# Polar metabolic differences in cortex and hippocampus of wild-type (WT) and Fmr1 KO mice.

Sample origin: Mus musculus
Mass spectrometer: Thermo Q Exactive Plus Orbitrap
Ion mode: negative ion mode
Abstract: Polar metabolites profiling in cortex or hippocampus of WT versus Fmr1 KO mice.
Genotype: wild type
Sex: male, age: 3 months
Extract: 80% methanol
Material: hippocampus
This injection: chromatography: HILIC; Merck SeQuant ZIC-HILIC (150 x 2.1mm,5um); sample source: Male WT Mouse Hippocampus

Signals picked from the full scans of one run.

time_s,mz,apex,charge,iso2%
11,94.979,1.4e6,-,-
28,76.969,5.5e5,-,-
28,109.039,4.4e5,-,-
28,116.927,3.6e5,-,-
33,76.969,5.2e5,-,-
34,91.029,3.4e5,-,-
43,83.024,5.6e5,-,-
46,89.023,8.7e5,-,-
47,166.053,8.9e5,-,-
49,102.055,4.3e5,1,-
50,93.033,1.4e6,-,-
52,89.023,8.2e5,-,-
58,109.039,4.7e5,-,-
66,83.024,6.2e5,-,-
69,91.029,3.3e5,-,-
74,166.053,9.4e5,-,-
77,109.039,6.2e5,-,-
77,76.969,4.5e5,-,-
78,102.055,4.9e5,-,-
78,91.029,3.9e5,1,-
80,93.033,1.4e6,-,-
80,89.023,9.1e5,1,-
84,804.531,3.8e5,1,-
85,834.531,6.9e6,1,16
85,806.547,2.9e6,1,16
85,416.761,2.7e6,2,-
85,822.542,1.9e6,1,13
85,857.520,1.8e6,1,15
85,473.283,1.7e6,1,6
85,883.535,1.2e6,1,-
85,810.530,1.1e6,1,29
85,778.516,4.7e5,1,16
85,838.562,4.1e5,1,-
85,92.727,3.4e5,-,-
86,379.753,6.8e5,2,-
86,392.761,6.4e5,2,-
86,404.761,4.5e5,2,-
87,885.551,5.9e6,1,16
87,786.530,1.2e6,1,-
87,760.514,1.2e6,1,18
87,888.625,8.0e5,1,-
87,878.604,6.2e5,1,26
88,339.200,3.1e6,1,4
88,788.546,1.7e6,1,13
89,393.769,1.1e6,2,-
90,374.245,2.6e6,1,3
90,482.254,2.1e6,2,-
90,497.242,4.7e5,2,-
91,771.932,5.6e6,2,-
91,325.184,5.3e6,-,-
91,734.914,1.2e6,2,-
91,770.924,8.3e5,2,-
91,468.239,4.1e5,-,-
91,785.949,4.0e5,2,-
93,938.485,1.4e6,2,-
93,83.024,8.7e5,-,-
94,890.639,4.7e5,1,-
94,283.264,1.4e7,1,2
95,101.943,3.1e6,-,-
95,101.998,1.1e6,-,-
95,101.943,9.9e5,-,-
95,89.023,8.4e5,-,-
95,309.174,4.2e5,1,-
97,311.169,7.1e6,1,5
97,102.000,3.4e6,-,-
97,102.055,1.9e6,-,-
97,102.053,5.0e5,-,-
97,611.317,1.6e6,3,-
97,281.249,1.2e6,-,-
97,293.179,5.7e5,-,-
98,917.480,7.7e7,2,-
98,255.233,3.0e7,1,1
98,916.473,6.2e6,2,-
98,931.495,6.2e6,2,-
98,265.148,4.8e6,1,6
98,101.944,4.0e6,-,-
98,297.153,3.6e6,1,5
98,303.233,1.6e6,1,-
98,326.188,1.0e6,1,-
98,102.111,8.6e5,-,-
98,903.464,8.3e5,2,-
98,241.217,5.7e5,1,-
98,930.486,5.7e5,2,-
98,253.217,4.6e5,-,-
98,524.299,4.6e5,1,-
98,307.158,3.3e5,1,38
99,269.249,3.8e5,-,-
100,106.040,5.7e6,-,-
100,599.321,3.5e6,1,7
100,107.035,2.0e6,-,-
100,83.024,1.3e6,-,-
100,132.056,1.1e6,-,-
100,109.039,9.7e5,-,-
100,91.029,6.3e5,-,-
100,130.040,5.4e5,-,-
100,120.055,4.7e5,-,-
100,121.051,4.6e5,-,-
100,736.357,4.6e5,3,-
100,148.051,4.6e5,-,-
100,118.040,4.1e5,-,-
100,134.035,4.0e5,-,-
100,82.028,3.9e5,-,-
100,133.051,3.7e5,-,-
100,105.044,3.7e5,-,-
100,136.050,3.5e5,-,-
100,619.289,2.2e6,1,-
101,925.477,5.1e5,2,-
101,597.305,4.0e5,-,-
103,227.201,1.5e6,1,-
103,205.159,1.0e6,1,-
103,101.942,9.6e5,-,-
103,213.185,4.0e5,-,-
104,199.170,6.3e6,1,-
104,252.073,1.0e6,1,10
104,236.096,5.3e5,1,5
104,926.483,3.5e5,-,-
105,568.268,8.0e5,-,-
107,185.154,8.5e5,1,-
107,269.139,4.1e5,-,-
107,211.133,4.1e5,1,-
107,722.015,3.8e5,-,-
107,571.289,8.5e5,-,-
107,556.326,4.9e5,1,-
108,171.138,1.4e6,1,-
109,351.218,6.4e5,1,-
110,731.697,1.1e6,3,-
110,188.111,7.2e5,1,-
110,236.078,6.3e5,1,12
110,253.144,4.1e5,1,-
110,209.154,3.9e5,1,-
111,157.122,2.3e7,1,-
111,722.353,4.2e6,3,-
115,143.107,1.7e6,1,-
115,145.051,3.4e5,-,-
117,353.233,3.7e5,-,-
118,242.176,1.3e6,-,-
118,163.076,1.3e6,1,-
121,369.229,4.0e5,1,-
122,699.006,7.3e5,3,-
122,254.698,3.7e5,3,-
123,708.350,7.8e7,3,-
123,717.693,9.3e6,3,-
123,707.678,5.2e6,3,-
123,78.744,4.3e6,1,-
123,78.781,2.8e6,-,-
123,625.040,2.1e6,2,-
123,624.789,1.9e6,2,-
123,285.126,1.8e6,1,-
123,78.818,1.3e6,-,-
123,129.091,1.1e6,1,-
123,713.681,7.0e5,3,-
123,632.047,6.9e5,2,-
123,717.021,6.4e5,3,-
123,614.033,5.7e5,-,-
123,631.797,5.4e5,2,-
123,79.782,5.4e5,-,-
123,727.036,5.4e5,3,-
123,708.749,5.2e5,3,-
123,833.388,4.5e5,3,-
123,735.709,3.9e5,3,-
123,171.102,3.4e5,-,-
123,708.634,3.4e5,3,-
123,614.537,6.7e6,1,-
123,614.286,5.6e6,2,-
123,615.039,2.4e6,-,-
123,610.792,1.2e6,2,-
123,603.532,7.9e5,-,-
123,225.149,6.0e5,2,-
123,290.088,5.3e5,1,-
123,603.281,5.1e5,-,-
123,613.783,5.0e5,-,-
123,581.184,4.5e5,1,7
124,604.035,9.2e6,2,-
124,603.785,8.0e6,2,-
124,805.382,2.3e6,3,-
124,621.545,1.6e6,1,-
124,611.042,1.4e6,2,-
124,115.075,1.4e6,-,-
124,819.385,1.4e6,3,-
124,621.294,1.1e6,2,-
124,78.742,7.5e5,1,-
124,78.706,7.3e5,-,-
124,451.307,5.9e5,1,-
124,165.055,5.6e5,-,-
124,622.046,5.6e5,-,-
124,829.064,4.8e5,-,-
124,218.141,3.6e5,-,-
124,207.012,3.6e5,-,-
124,549.447,3.4e5,-,-
124,479.302,1.1e6,1,-
124,549.648,4.5e5,-,-
124,465.286,3.8e5,1,-
124,236.092,3.6e5,-,-
126,78.744,1.4e6,-,-
129,134.006,3.6e5,-,-
137,89.023,9.4e5,-,-
139,213.963,9.8e5,-,-
143,166.053,7.9e5,-,-
143,196.010,3.5e5,-,-
146,134.006,7.6e5,1,5
147,106.040,2.7e6,1,-
152,106.040,5.7e6,1,-
152,107.035,2.0e6,-,-
152,132.056,1.3e6,-,-
152,109.039,1.1e6,-,-
152,145.051,8.7e5,-,-
152,91.029,6.7e5,-,-
152,131.035,6.1e5,-,-
152,130.040,5.4e5,-,-
152,157.051,5.2e5,-,-
152,171.067,4.9e5,-,-
152,120.056,4.9e5,-,-
152,134.035,4.6e5,-,-
152,105.045,4.5e5,-,-
152,121.051,4.4e5,-,-
152,118.040,4.3e5,-,-
152,148.051,4.1e5,-,-
152,92.024,4.0e5,-,-
152,159.067,3.9e5,-,-
152,186.078,3.6e5,-,-
152,133.051,3.5e5,-,-
152,147.067,3.4e5,-,-
156,83.024,1.2e6,-,-
156,166.053,7.6e5,-,-
156,91.029,4.2e5,-,-
156,82.028,3.9e5,-,-
163,107.035,8.7e5,-,-
165,93.033,1.5e6,-,-
169,166.053,7.6e5,-,-
181,91.029,3.5e5,-,-
182,107.035,1.1e6,-,-
182,125.034,5.8e5,-,-
184,121.039,3.1e6,1,-
185,121.028,5.3e5,-,-
191,166.053,8.2e5,-,-
199,166.053,8.3e5,-,-
204,166.053,8.1e5,-,-
204,109.039,5.0e5,-,-
207,107.035,1.1e6,-,-
214,166.053,8.1e5,-,-
215,107.035,6.3e5,-,-
215,132.056,4.8e5,-,-
220,107.035,8.1e5,-,-
220,111.019,4.6e5,-,-
224,121.040,4.1e5,-,-
227,135.049,3.7e5,-,-
230,133.991,7.6e5,1,5
230,132.056,6.4e5,-,-
231,135.049,5.8e5,-,-
233,107.035,1.1e6,-,-
237,111.019,1.0e6,1,-
239,106.040,3.0e6,-,-
239,83.024,7.1e5,-,-
239,109.040,6.9e5,-,-
239,145.051,5.4e5,-,-
246,134.046,2.2e7,1,-
246,533.187,9.9e5,-,-
246,540.176,5.1e5,-,-
246,135.043,3.8e5,-,-
246,76.969,3.8e5,-,-
246,541.173,2.1e6,1,4
247,266.090,4.0e5,-,-
249,288.072,4.6e5,1,-
254,94.979,1.0e6,-,-
257,107.035,8.5e5,-,-
257,132.056,5.0e5,-,-
259,106.040,2.0e6,-,-
260,218.103,4.9e6,-,-
263,219.106,4.9e5,-,-
266,166.053,8.5e5,-,-
270,112.050,3.6e5,-,-
272,132.056,4.4e5,-,-
275,106.040,2.1e6,-,-
275,107.035,7.1e5,1,-
275,83.024,4.3e5,-,-
275,109.039,4.0e5,-,-
276,110.975,7.5e5,-,-
280,112.050,4.6e5,1,-
285,112.050,3.6e5,-,-
286,94.979,1.1e6,-,-
286,166.053,8.1e5,-,-
288,166.017,6.0e6,1,5
288,164.071,2.6e6,1,-
289,89.023,1.4e6,-,-
289,265.044,3.4e5,1,-
292,111.019,7.2e6,1,-
292,181.050,2.0e6,1,-
292,243.062,1.8e6,1,-
292,487.132,6.1e5,1,-
292,495.118,5.3e5,1,-
292,279.039,4.8e5,-,-
292,425.120,4.0e5,1,5
295,89.023,5.5e6,-,-
296,178.017,1.5e7,1,5
296,94.979,1.2e6,-,-
298,106.040,1.1e6,-,-
299,166.053,8.3e5,-,-
299,306.058,4.9e5,1,-
302,89.023,3.8e7,1,-
302,76.969,4.4e5,-,-
303,341.080,6.3e5,-,-
308,94.979,1.2e6,-,-
309,106.040,2.1e6,1,-
309,89.025,8.7e5,-,-
309,107.035,7.7e5,-,-
309,92.024,5.7e5,-,-
309,109.039,3.5e5,-,-
309,145.051,3.4e5,-,-
312,89.023,7.4e7,-,-
314,135.030,1.1e7,1,-
314,189.057,1.3e6,1,-
314,94.979,1.2e6,-,-
314,293.052,8.9e5,1,1
315,130.086,2.2e6,-,-
315,89.020,6.4e5,-,-
315,76.969,4.7e5,-,-
315,160.061,4.0e5,1,-
316,157.012,7.2e5,1,-
316,128.034,3.4e5,-,-
318,102.055,6.7e5,-,-
318,288.986,5.4e5,-,-
319,91.028,7.2e5,1,-
319,89.020,7.1e5,-,-
319,87.007,4.6e5,-,-
319,221.012,3.8e5,1,-
321,187.041,2.7e7,1,1
321,186.045,6.8e6,-,-
321,130.086,2.9e6,1,-
321,94.979,1.3e6,-,-
322,89.023,1.0e8,1,1
322,270.975,1.1e6,-,-
323,187.048,5.3e5,-,-
326,107.035,6.2e5,-,-
331,89.023,6.3e7,1,-
333,152.001,3.5e5,-,-
336,217.082,1.2e6,1,-
336,76.969,5.2e5,-,-
338,130.086,1.7e6,-,-
342,128.034,3.1e6,1,-
342,535.154,1.5e6,1,5
342,169.017,4.8e5,1,-
342,289.055,4.2e5,-,-
342,543.140,3.7e5,1,5
344,267.073,2.8e7,1,1
344,106.040,1.4e6,-,-
344,330.069,9.3e5,1,3
344,557.137,6.8e5,-,-
344,76.969,5.5e5,-,-
344,136.033,4.7e5,-,-
344,92.024,3.8e5,-,-
344,268.071,3.6e5,-,-
345,89.023,1.7e7,-,-
346,93.033,1.6e6,-,-
349,106.040,1.3e6,-,-
349,148.043,6.9e5,1,-
352,166.053,6.5e5,-,-
355,203.082,1.8e6,1,-
357,89.023,1.2e7,-,-
357,102.055,7.3e5,-,-
358,187.072,1.9e6,1,-
358,254.015,3.6e5,-,-
359,199.072,1.1e6,1,-
362,129.018,5.9e5,-,-
362,90.026,3.4e5,-,-
364,166.053,7.7e5,-,-
364,130.086,5.7e5,-,-
364,128.034,4.1e5,-,-
367,146.045,1.5e6,-,-
367,129.018,6.1e5,-,-
368,93.033,1.5e6,-,-
370,76.969,8.2e5,-,-
371,189.040,1.0e6,-,-
372,94.979,2.8e6,-,-
374,185.021,3.5e6,1,-
374,242.078,1.8e6,1,1
374,106.040,8.4e5,1,-
374,102.055,6.2e5,-,-
374,79.956,3.7e5,-,-
375,89.023,8.0e6,-,-
377,124.990,1.8e7,1,5
377,94.979,3.0e6,-,-
383,116.070,6.6e5,-,-
385,76.969,8.9e5,-,-
385,166.053,7.8e5,-,-
386,243.062,7.8e5,1,-
393,116.070,1.6e6,-,-
394,173.056,3.8e5,-,-
397,151.025,8.9e6,1,-
397,89.023,6.9e6,-,-
397,76.969,9.9e5,-,-
397,102.055,6.1e5,-,-
399,129.018,1.0e6,-,-
399,152.995,4.8e5,-,-
403,106.040,8.3e5,-,-
403,107.035,3.4e5,-,-
406,129.018,1.2e6,-,-
407,282.084,2.3e6,1,1
409,89.023,5.0e6,-,-
410,94.979,2.5e6,-,-
410,114.055,1.1e6,1,-
